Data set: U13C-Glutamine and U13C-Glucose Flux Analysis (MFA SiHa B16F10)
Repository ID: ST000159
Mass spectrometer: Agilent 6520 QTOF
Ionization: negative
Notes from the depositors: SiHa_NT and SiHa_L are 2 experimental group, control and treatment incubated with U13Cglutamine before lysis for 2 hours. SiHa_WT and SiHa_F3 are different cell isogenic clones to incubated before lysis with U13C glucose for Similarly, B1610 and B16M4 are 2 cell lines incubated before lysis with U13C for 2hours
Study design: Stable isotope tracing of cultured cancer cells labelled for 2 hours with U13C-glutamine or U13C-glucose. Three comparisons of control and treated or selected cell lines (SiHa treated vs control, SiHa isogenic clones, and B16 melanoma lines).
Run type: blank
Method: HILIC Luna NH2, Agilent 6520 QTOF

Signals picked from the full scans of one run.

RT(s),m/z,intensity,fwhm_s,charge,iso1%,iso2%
1807,249.033,1.1e3,5,-,-,-
1807,443.131,8.5e2,27,-,-,-
1807,600.239,7.5e2,8,-,-,-
1808,202.056,8.0e2,15,-,-,-
1808,319.147,7.4e2,41,-,-,-
1809,830.288,9.6e2,24,-,-,-
1809,259.110,7.4e2,16,-,-,-
1810,788.544,1.1e3,53,-,-,-
1810,831.286,1.1e3,30,-,-,-
1811,253.022,1.6e3,7,-,-,-
1811,354.855,8.4e2,47,-,-,-
1811,358.878,7.5e2,78,-,-,-
1812,434.970,1.3e3,92,-,-,-
1812,578.815,7.4e2,77,1,39,-
1813,413.866,9.1e2,7,-,-,-
1813,333.268,8.7e2,19,-,-,-
1813,432.256,8.0e2,19,-,-,-
1814,249.028,1.2e3,6,-,-,-
1817,194.926,1.3e3,12,-,-,-
1817,121.030,7.6e2,24,-,-,-
1818,329.094,1.3e3,6,-,-,-
1819,325.027,1.3e3,38,-,-,-
1819,264.008,1.2e3,44,-,-,-
1819,277.119,7.6e2,5,-,-,-
1820,465.155,1.7e3,26,-,-,-
1820,367.239,9.5e2,12,-,-,-
1820,494.956,7.5e2,8,-,-,-
1821,209.068,9.2e2,25,-,-,-
1821,329.285,7.4e2,25,-,-,-
1822,212.077,7.5e2,26,-,-,-
1823,466.125,8.8e2,9,-,-,-
1823,416.264,8.0e2,6,-,-,-
1823,967.994,7.9e2,21,-,-,-
1825,235.181,1.8e3,89,-,-,-
1825,594.775,8.7e2,76,-,-,-
1826,233.046,1.7e3,80,-,-,-
1826,393.288,7.7e2,8,-,-,-
1827,494.949,7.4e2,15,-,-,-
1828,209.066,1.0e3,16,-,-,-
1828,265.002,9.0e2,35,-,-,-
1828,254.906,8.6e2,38,-,-,-
1829,249.033,1.2e3,14,-,-,-
1829,291.102,9.9e2,18,-,-,-
1830,407.158,9.2e2,40,-,-,-
1830,286.100,9.1e2,18,-,-,-
1831,257.924,1.0e3,25,-,-,-
1832,192.068,1.1e3,19,-,-,-
1832,312.985,8.3e2,15,-,-,-
1833,415.873,8.3e2,22,-,-,-
1834,293.891,1.3e3,45,-,-,-
1835,350.111,9.1e2,4,-,-,-
1836,294.890,1.1e3,69,-,-,-
1836,143.107,9.6e2,108,-,-,-
1836,407.155,8.0e2,26,-,-,-
1837,137.935,7.6e2,12,-,-,-
1838,306.073,9.9e2,42,-,-,-
1838,212.075,7.8e2,13,-,-,-
1840,209.934,7.5e2,57,-,-,-
1841,439.113,1.4e3,123,-,-,-
1843,318.146,1.1e3,15,-,-,-
1843,393.291,7.8e2,8,-,-,-
1844,249.032,1.2e3,8,-,-,-
1847,192.070,1.1e3,38,-,-,-
1850,463.317,1.0e3,24,-,-,-
1850,212.076,8.8e2,64,-,-,-
1851,457.832,1.1e3,72,-,-,-
1851,134.973,9.1e2,33,-,-,-
1851,354.855,8.0e2,31,-,-,-
1852,291.095,7.4e2,8,-,-,-
1853,318.148,1.3e3,82,-,-,-
1853,443.130,9.8e2,60,1,46,-
1853,361.188,9.7e2,56,-,-,-
1853,466.122,8.7e2,6,-,-,-
1853,171.140,8.3e2,25,-,-,-
1854,415.877,8.5e2,20,-,-,-
1854,254.908,7.4e2,19,-,-,-
1855,465.148,1.4e3,18,-,-,-
1855,267.146,9.8e2,42,-,-,-
1856,253.019,1.5e3,28,-,-,-
1856,290.059,8.0e2,19,-,-,-
1857,194.937,1.7e3,35,-,-,-
1857,356.994,1.5e3,38,-,-,-
1857,968.002,8.9e2,86,-,-,-
1857,958.971,8.5e2,94,-,-,-
1857,364.889,8.4e2,20,-,-,-
1857,202.053,7.9e2,63,-,-,-
1857,418.073,7.7e2,14,-,-,-
1858,209.068,1.1e3,29,-,-,-
1858,143.107,8.7e2,26,-,-,-
1858,330.988,7.9e2,38,-,-,-
1858,335.038,7.8e2,26,-,-,-
1858,195.037,7.5e2,12,-,-,-
1859,285.046,1.7e3,112,-,-,-
1859,186.973,1.2e3,57,-,-,-
1859,326.034,1.1e3,14,-,-,-
1859,518.848,8.5e2,40,-,-,-
1859,536.802,7.8e2,8,-,-,-
1860,318.888,9.1e2,48,-,-,-
1861,364.887,1.1e3,33,-,-,-
1861,287.911,9.9e2,50,-,-,-
1861,196.903,8.1e2,14,-,-,-
1861,393.292,7.4e2,10,-,-,-
1862,195.035,9.4e2,24,-,-,-
1862,209.932,9.1e2,17,-,-,-
1863,150.934,1.2e3,25,-,-,-
1863,194.904,1.0e3,9,-,-,-
1864,233.044,1.7e3,18,-,-,-
1865,536.807,1.3e3,23,-,-,-
1866,263.103,8.0e2,13,-,-,-
1866,171.137,7.7e2,27,-,-,-
1867,393.288,8.4e2,68,-,-,-
1871,326.029,1.2e3,48,-,-,-
1871,141.015,8.1e2,32,-,-,-
1872,272.104,7.9e2,5,-,-,-
1873,463.323,1.1e3,47,-,-,-
1873,691.974,1.1e3,9,-,-,-
1876,199.171,8.1e2,8,-,-,-
1876,257.926,8.1e2,11,-,-,-
1877,356.993,1.4e3,31,1,32,-
1878,264.010,9.2e2,7,-,-,-
1879,261.126,8.2e2,51,-,-,-
1880,209.066,9.7e2,35,-,-,-
1880,294.887,9.7e2,20,-,-,-
1881,494.949,7.9e2,20,-,-,-
1881,455.834,7.8e2,33,-,-,-
1882,370.866,1.5e3,7,-,-,-
1883,940.001,7.4e2,32,-,-,-
1885,409.240,1.2e3,20,-,-,-
1886,361.188,8.8e2,42,-,-,-
1886,137.936,8.3e2,28,-,-,-
1886,276.095,7.7e2,7,-,-,-
1886,393.292,7.4e2,8,-,-,-
1888,120.037,1.5e3,122,-,-,-
1888,267.150,9.2e2,20,-,-,-
1888,294.890,9.1e2,10,-,-,-
1888,329.093,7.8e2,38,-,-,-
1889,264.006,9.2e2,113,-,-,-
1889,306.076,8.4e2,26,-,-,-
1889,371.868,7.4e2,9,-,-,-
1890,514.947,9.1e2,54,1,43,-
1890,518.846,8.9e2,53,-,-,-
1890,291.095,8.8e2,15,-,-,-
1891,293.890,1.0e3,27,-,-,-
1891,443.131,8.8e2,14,-,-,-
1891,536.810,8.3e2,14,-,-,-
1891,287.914,7.6e2,17,-,-,-
1891,552.814,7.4e2,23,-,-,-
1892,150.934,9.7e2,17,-,-,-
1895,418.077,8.1e2,43,-,-,-
1896,353.138,7.7e2,38,-,-,-
1897,440.869,8.4e2,18,-,-,-
1897,277.121,7.4e2,47,-,-,-
1898,327.030,8.0e2,18,-,-,-
1899,409.243,1.1e3,17,-,-,-
1900,195.031,8.0e2,13,-,-,-
1902,253.019,1.5e3,46,-,-,-
1902,312.986,8.8e2,13,-,-,-
1902,443.127,8.4e2,4,-,-,-
1903,293.891,9.7e2,18,-,-,-
1904,325.028,1.4e3,67,-,-,-
1905,261.056,1.0e3,28,-,-,-
1905,272.102,7.8e2,40,-,-,-
1906,409.239,1.0e3,33,-,-,-
1906,458.826,7.8e2,4,-,-,-
1908,194.936,1.8e3,48,-,-,-
1908,171.139,9.9e2,33,-,-,-
1908,291.101,8.0e2,10,-,-,-
1909,442.136,8.3e2,76,-,-,-
1911,318.887,9.0e2,20,-,-,-
1912,141.016,9.4e2,9,-,-,-
1913,600.232,7.8e2,14,-,-,-
1914,195.032,9.8e2,11,-,-,-
1914,214.913,9.3e2,15,-,-,-
1914,407.155,8.2e2,21,-,-,-
1914,291.096,8.2e2,8,-,-,-
1915,440.873,8.1e2,63,-,-,-
1916,234.923,1.8e3,58,-,-,-
1916,312.902,9.0e2,26,-,-,-
1916,176.928,8.3e2,14,-,-,-
1916,168.963,7.6e2,25,-,-,-
1916,134.973,7.4e2,13,-,-,-
1918,364.888,8.6e2,84,-,-,-
1919,143.107,1.0e3,28,-,-,-
1919,212.079,7.9e2,11,-,-,-
1920,434.972,8.7e2,22,-,-,-
1921,274.880,1.2e3,44,-,-,-
1922,267.148,1.1e3,34,-,-,-
1922,121.029,8.1e2,15,-,-,-
1923,473.845,1.7e3,102,-,-,-
1924,326.032,1.3e3,31,-,-,-
1924,334.147,9.9e2,9,-,-,-
1924,407.159,8.4e2,5,-,-,-
1925,194.933,1.6e3,25,-,-,-
1925,1030.013,7.7e2,86,-,-,-
1925,600.233,7.7e2,8,-,-,-
1926,249.029,1.5e3,9,-,-,-
1926,442.137,7.5e2,17,-,-,-
1926,519.108,7.5e2,41,-,-,-
1927,209.069,9.4e2,11,-,-,-
1928,318.151,8.6e2,12,-,-,-
1929,209.067,9.7e2,20,-,-,-
1929,436.973,9.4e2,10,1,43,-
1929,261.058,8.4e2,13,-,-,-
1930,285.047,1.5e3,112,-,-,-
1930,212.076,1.2e3,21,-,-,-
1930,274.054,7.9e2,41,-,-,-
1932,272.100,9.8e2,22,-,-,-
1932,287.911,7.9e2,42,-,-,-
1933,418.077,9.6e2,34,-,-,-
1935,335.033,9.4e2,9,-,-,-
1935,940.004,7.4e2,34,-,-,-
1937,214.912,8.4e2,13,-,-,-
1937,329.097,7.5e2,7,-,-,-
1938,293.890,9.7e2,25,-,-,-
1938,304.054,7.8e2,13,-,-,-
1939,141.017,1.0e3,8,-,-,-
1939,294.889,9.7e2,74,-,-,-
1939,274.882,8.0e2,11,-,-,-
1940,249.030,1.5e3,12,-,-,-
1940,443.131,1.1e3,43,1,42,-
1940,457.828,9.0e2,17,-,-,-
1940,600.231,7.5e2,10,-,-,-
1941,434.970,8.1e2,73,-,-,-
1942,253.017,1.5e3,31,-,-,-
1944,291.099,1.2e3,41,-,-,-
1944,514.949,8.1e2,39,-,-,-
1945,194.935,1.6e3,21,-,-,-
1946,274.880,1.0e3,59,-,-,-
1946,171.138,8.6e2,39,-,-,-
1947,272.106,7.8e2,14,-,-,-
1951,138.938,7.4e2,19,-,-,-
1953,465.146,1.3e3,10,-,-,-
1956,412.823,1.2e3,14,-,-,-
1957,327.030,8.8e2,17,-,-,-
1958,334.144,9.8e2,47,-,-,-
1958,329.091,7.7e2,8,-,-,-
1959,98.952,1.1e3,37,-,-,-
1959,287.913,1.0e3,10,-,-,-
1960,457.830,8.6e2,51,-,-,-
1960,345.091,8.2e2,11,-,-,-
1960,209.934,8.0e2,112,-,-,-
1961,465.159,1.4e3,18,-,-,-
1961,318.150,9.9e2,11,-,-,-
1962,212.078,8.7e2,11,-,-,-
1962,286.104,7.9e2,23,-,-,-
1963,325.028,1.6e3,55,-,-,-
1963,277.120,9.5e2,71,-,-,-
1963,214.915,8.0e2,30,-,-,-
1964,212.075,1.0e3,19,-,-,-
1964,272.102,7.5e2,23,-,-,-
1965,202.052,8.4e2,4,-,-,-
1966,186.973,1.2e3,66,-,-,-
1966,287.909,7.7e2,15,-,-,-
1967,409.239,1.0e3,62,-,-,-
1967,312.905,9.3e2,45,-,-,-
1968,241.216,8.7e2,54,-,-,-
1969,267.147,8.4e2,40,-,-,-
1970,442.136,1.0e3,82,-,-,-
1971,194.935,1.8e3,13,-,-,-
1971,457.837,7.4e2,9,-,-,-
1973,436.969,1.2e3,94,-,-,-
1975,263.104,8.3e2,10,-,-,-
1976,146.028,1.6e3,247,-,-,-
1976,434.975,8.2e2,22,-,-,-
1977,263.108,7.6e2,12,-,-,-
1978,249.032,1.6e3,48,-,-,-
1978,150.933,7.6e2,40,-,-,-
1981,194.938,1.4e3,8,-,-,-
1983,209.070,1.1e3,12,-,-,-
1983,293.890,9.4e2,55,-,-,-
1983,138.936,8.6e2,49,-,-,-
1983,214.913,7.4e2,42,-,-,-
1984,318.147,1.1e3,55,-,-,-
1984,306.073,8.0e2,43,-,-,-
1984,261.060,7.7e2,6,-,-,-
1986,253.018,1.4e3,106,-,-,-
1986,600.238,8.1e2,56,-,-,-
1987,335.036,1.4e3,8,-,-,-
1988,329.094,1.2e3,6,-,-,-
1989,318.887,7.9e2,23,-,-,-
1990,134.973,9.5e2,9,-,-,-
1991,465.148,1.3e3,12,-,-,-
1993,473.844,1.1e3,73,-,-,-
1993,318.150,9.0e2,17,-,-,-
1994,234.922,1.4e3,48,-,-,-
1994,192.070,1.1e3,53,-,-,-
1997,285.046,1.3e3,11,-,-,-
1998,325.028,1.5e3,69,-,-,-
1998,261.058,8.6e2,8,-,-,-
2000,312.905,8.3e2,74,-,-,-
2000,434.975,7.9e2,15,-,-,-
2000,393.285,7.8e2,13,-,-,-
2002,291.099,9.5e2,57,-,-,-
2002,967.999,9.3e2,116,-,-,-
2004,370.867,9.7e2,30,-,-,-
2004,212.079,7.9e2,14,-,-,-
2005,318.146,9.1e2,11,-,-,-
2005,257.923,8.1e2,46,-,-,-
2007,234.922,1.3e3,64,-,-,-
2007,439.112,1.1e3,42,-,-,-
2007,192.068,9.0e2,9,-,-,-
2007,254.905,7.4e2,29,-,-,-
2008,234.924,1.1e3,17,-,-,-
2008,691.973,8.7e2,19,-,-,-
2009,407.160,7.8e2,20,-,-,-
2010,600.233,8.0e2,27,-,-,-
2011,367.243,1.3e3,220,-,-,-
2011,274.051,9.0e2,34,-,-,-
2011,318.887,7.9e2,12,-,-,-
2012,194.933,1.5e3,9,-,-,-
2012,261.055,9.5e2,10,-,-,-
2012,214.913,7.5e2,42,-,-,-
2012,175.163,7.4e2,22,-,-,-
2012,284.267,7.4e2,13,-,-,-
2014,409.241,9.1e2,24,-,-,-
2014,225.074,8.4e2,5,-,-,-
2014,304.051,8.0e2,14,-,-,-
2016,335.042,7.4e2,13,-,-,-
2018,259.918,7.9e2,7,-,-,-
2021,209.067,1.0e3,24,-,-,-
2021,345.098,7.9e2,7,-,-,-
2022,150.935,8.9e2,40,-,-,-
2022,418.074,8.7e2,29,-,-,-
2023,120.038,1.5e3,31,-,-,-
2023,318.150,8.4e2,17,-,-,-
2024,249.034,1.5e3,11,-,-,-
2025,442.132,9.6e2,18,-,-,-
2026,465.157,1.7e3,54,-,-,-
2026,253.021,1.4e3,8,-,-,-
2027,335.899,1.4e3,10,-,-,-
2029,370.870,8.3e2,11,-,-,-
2030,1041.049,1.1e3,10,-,-,-
2031,286.103,9.1e2,47,-,-,-
2032,176.930,8.7e2,32,-,-,-
2035,329.089,8.5e2,14,-,-,-
2037,235.179,1.2e3,5,-,-,-
2038,233.924,1.6e3,82,-,-,-
2038,412.821,8.6e2,7,-,-,-
2042,318.148,1.0e3,50,-,-,-
2042,272.103,9.9e2,8,-,-,-
2042,294.890,8.4e2,21,-,-,-
2043,194.939,1.7e3,7,-,-,-
2043,202.056,9.0e2,17,-,-,-
2044,171.139,1.0e3,11,-,-,-
2045,398.859,1.1e3,8,-,-,-
2045,264.007,7.9e2,36,-,-,-
2046,235.182,1.5e3,46,-,-,-
2047,407.154,7.8e2,35,-,-,-
2047,176.983,7.7e2,52,-,-,-
2047,199.170,7.4e2,32,-,-,-
2048,393.288,8.2e2,61,-,-,-
2049,312.988,8.9e2,8,-,-,-
2049,276.101,8.0e2,25,-,-,-
2050,141.015,1.1e3,54,-,-,-
2050,327.027,7.9e2,13,-,-,-
2051,442.135,1.0e3,36,-,-,-
2052,409.238,9.7e2,25,-,-,-
2053,409.242,8.8e2,24,-,-,-
2056,443.130,1.4e3,111,1,40,-
2057,176.980,8.5e2,6,-,-,-
2058,409.234,8.4e2,8,-,-,-
2060,171.139,1.1e3,21,-,-,-
2060,473.843,8.3e2,25,-,-,-
2061,257.924,8.6e2,14,-,-,-
2061,354.857,8.0e2,13,-,-,-
2061,304.060,7.5e2,9,-,-,-
2062,326.033,1.3e3,28,-,-,-
2062,329.091,9.1e2,38,-,-,-
2063,418.079,9.1e2,38,-,-,-
2065,249.030,1.5e3,24,-,-,-
2065,475.841,1.1e3,62,-,-,-
2066,253.015,1.4e3,6,-,-,-
2066,176.981,9.1e2,7,-,-,-
2066,205.162,7.6e2,21,-,-,-
2067,233.045,1.6e3,27,-,-,-
2070,286.100,8.6e2,33,-,-,-
2071,212.076,1.0e3,32,-,-,-
2072,234.921,1.2e3,7,-,-,-
2073,186.974,1.1e3,19,-,-,-
2076,465.159,1.4e3,8,-,-,-
2079,261.058,8.2e2,49,-,-,-
2082,227.202,1.5e3,27,-,-,-
2083,418.074,8.5e2,24,-,-,-
2084,443.129,1.1e3,23,-,-,-
2084,442.132,8.7e2,8,-,-,-
2085,233.048,1.7e3,22,-,-,-
2087,439.113,9.1e2,30,-,-,-
2091,691.975,7.5e2,88,-,-,-
2096,150.931,7.7e2,8,-,-,-
